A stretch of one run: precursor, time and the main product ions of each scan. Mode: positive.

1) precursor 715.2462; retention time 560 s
peak_mz = np.array([142.938,144.932,158.969,164.920,166.920,182.930,210.930,226.957,232.908,233.917,244.975,300.893,302.896,713.533,713.573])
height = np.array([23,3,6,100,4,4,4,6,92,4,3,8,3,6,4])

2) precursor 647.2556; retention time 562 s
peak_mz = np.array([142.940,164.921,232.907])
height = np.array([30,100,47])

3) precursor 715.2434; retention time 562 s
peak_mz = np.array([142.939,164.921,166.919,226.954,232.907,234.858,234.902,300.891,457.327,511.272,713.569])
height = np.array([37,100,5,4,100,4,10,11,4,4,13])

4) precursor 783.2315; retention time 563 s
peak_mz = np.array([142.937,146.985,164.921,184.073,226.950,232.908,300.892,368.884,599.504,647.258,713.576,723.499])
height = np.array([3,7,14,100,4,41,10,5,4,4,4,4])

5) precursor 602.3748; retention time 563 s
peak_mz = np.array([125.019,133.105,142.947,158.957,163.032,164.917,191.028,191.062,192.070,193.056,200.959,202.985,208.089,209.093,210.083,226.955,227.140,251.173,367.295,395.288,599.500,602.375])
height = np.array([5,5,5,6,5,7,12,62,6,6,11,5,76,20,22,6,5,5,6,8,5,100])

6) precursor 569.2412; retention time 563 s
peak_mz = np.array([142.941,158.960,164.922,166.910,226.953,284.275,345.126])
height = np.array([18,12,100,3,14,4,4])

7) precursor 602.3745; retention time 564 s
peak_mz = np.array([97.102,127.012,135.002,142.937,163.034,164.913,175.113,191.062,192.059,193.065,208.088,209.095,210.084,226.957,227.139,377.274,395.295,400.983,542.247,602.378])
height = np.array([3,4,4,3,4,5,3,36,3,4,100,10,20,7,5,3,5,3,3,97])

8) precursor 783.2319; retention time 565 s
peak_mz = np.array([146.978,158.964,164.921,184.019,184.072,185.079,210.921,226.953,232.907,300.892,368.880,599.485,647.262,648.255,723.494])
height = np.array([5,5,20,3,100,4,3,8,50,12,7,4,4,4,6])

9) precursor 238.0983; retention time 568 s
peak_mz = np.array([125.017,126.021,127.013,128.064,142.081,143.089,144.092,151.029,153.031,154.078,163.027,165.030,167.043,177.047,179.067,181.056,189.045,191.056,194.070,205.041,207.062,220.087])
height = np.array([100,8,24,5,9,7,6,6,6,8,11,9,5,7,18,8,8,5,7,5,14,15])

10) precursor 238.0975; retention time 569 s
peak_mz = np.array([115.057,125.016,127.014,141.012,141.069,142.077,144.094,151.030,152.036,153.067,154.080,155.061,163.033,165.024,179.063,181.057,189.047,194.071,207.060,220.093,222.084,236.070])
height = np.array([6,100,38,7,8,9,8,7,8,8,9,6,33,12,25,15,10,8,21,12,8,6])

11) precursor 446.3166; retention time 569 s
peak_mz = np.array([125.015,163.029,191.062,192.067,193.061,208.089,209.091,210.084,211.083,256.262,257.266,446.315])
height = np.array([18,4,27,3,5,100,12,32,4,17,4,17])

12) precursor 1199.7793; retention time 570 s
peak_mz = np.array([250.182,255.108,270.966,564.273,808.554,808.602,809.583,861.573,1197.664,1197.734,1199.781])
height = np.array([2,2,3,2,4,3,3,2,3,4,100])

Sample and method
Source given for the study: animalia
Acquired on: maXis
Preparation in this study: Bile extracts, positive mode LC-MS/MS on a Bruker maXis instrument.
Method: positive mode LC-MS/MS, maXis
Material: bile
Title: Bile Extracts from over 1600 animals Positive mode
